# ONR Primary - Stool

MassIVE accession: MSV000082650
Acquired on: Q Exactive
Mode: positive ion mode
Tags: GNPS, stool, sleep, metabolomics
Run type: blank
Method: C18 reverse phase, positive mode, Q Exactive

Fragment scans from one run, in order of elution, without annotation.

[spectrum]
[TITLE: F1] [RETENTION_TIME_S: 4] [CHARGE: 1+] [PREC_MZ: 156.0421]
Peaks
#1 72.937  481
#2 74.097  132
#3 90.948  275
#4 113.964  489
#5 115.963  95
#6 130.063  91
#7 131.974  418
#8 156.042  999

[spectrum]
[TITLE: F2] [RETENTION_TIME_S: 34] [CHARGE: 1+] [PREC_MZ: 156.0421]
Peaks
#1 67.075  50
#2 72.937  394
#3 73.938  65
#4 74.097  226
#5 90.948  55
#6 103.089  55
#7 113.963  524
#8 115.964  69
#9 130.063  70
#10 131.974  126
#11 132.978  57
#12 147.870  66
#13 156.042  999

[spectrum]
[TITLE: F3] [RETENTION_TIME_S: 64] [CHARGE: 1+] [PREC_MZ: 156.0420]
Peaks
#1 72.937  323
#2 73.938  56
#3 74.097  155
#4 90.948  89
#5 111.900  60
#6 113.964  370
#7 114.966  87
#8 131.974  118
#9 143.970  72
#10 156.042  999

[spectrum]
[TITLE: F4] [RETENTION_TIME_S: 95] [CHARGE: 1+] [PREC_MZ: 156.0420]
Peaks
#1 72.937  373
#2 74.097  219
#3 90.948  115
#4 113.964  321
#5 131.974  85
#6 156.042  999

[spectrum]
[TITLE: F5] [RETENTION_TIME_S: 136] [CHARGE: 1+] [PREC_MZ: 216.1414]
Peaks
#1 87.029  34
#2 92.052  174
#3 109.125  36
#4 133.928  190
#5 151.938  571
#6 176.146  64
#7 216.141  999

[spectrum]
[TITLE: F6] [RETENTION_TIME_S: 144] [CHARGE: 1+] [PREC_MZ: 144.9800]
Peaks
#1 62.929  158
#2 103.956  122
#3 120.965  17
#4 121.966  999
#5 144.982  34

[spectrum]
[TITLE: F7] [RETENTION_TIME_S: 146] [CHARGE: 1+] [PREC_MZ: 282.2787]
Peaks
#1 64.034  62
#2 125.157  76
#3 160.984  71
#4 282.277  999

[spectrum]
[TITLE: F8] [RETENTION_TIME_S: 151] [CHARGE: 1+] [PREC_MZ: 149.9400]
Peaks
#1 90.903  999
#2 93.070  763
#3 109.076  806
#4 110.084  809
#5 111.902  588
#6 121.028  647
#7 149.940  566

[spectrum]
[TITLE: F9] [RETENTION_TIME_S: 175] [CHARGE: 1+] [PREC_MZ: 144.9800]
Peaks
#1 54.993  15
#2 62.929  189
#3 74.089  15
#4 103.956  101
#5 121.966  999

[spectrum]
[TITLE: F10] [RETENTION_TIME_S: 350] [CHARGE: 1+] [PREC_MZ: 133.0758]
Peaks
#1 62.929  102
#2 64.928  999
#3 82.938  16
#4 105.954  126
#5 110.060  33
#6 121.966  20
#7 122.970  49
#8 123.964  844
#9 133.076  101

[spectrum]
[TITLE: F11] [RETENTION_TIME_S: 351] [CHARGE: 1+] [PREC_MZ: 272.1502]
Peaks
#1 98.896  22
#2 124.087  111
#3 148.087  241
#4 149.071  39
#5 189.114  124
#6 207.804  23
#7 213.113  47
#8 230.140  659
#9 231.123  230
#10 272.149  999

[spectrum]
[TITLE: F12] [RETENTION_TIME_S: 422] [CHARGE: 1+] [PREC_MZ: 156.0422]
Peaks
#1 72.937  546
#2 74.097  111
#3 74.938  57
#4 77.042  49
#5 79.910  46
#6 87.010  56
#7 90.948  259
#8 113.964  619
#9 114.966  81
#10 130.063  91
#11 131.974  350
#12 142.967  63
#13 156.042  999
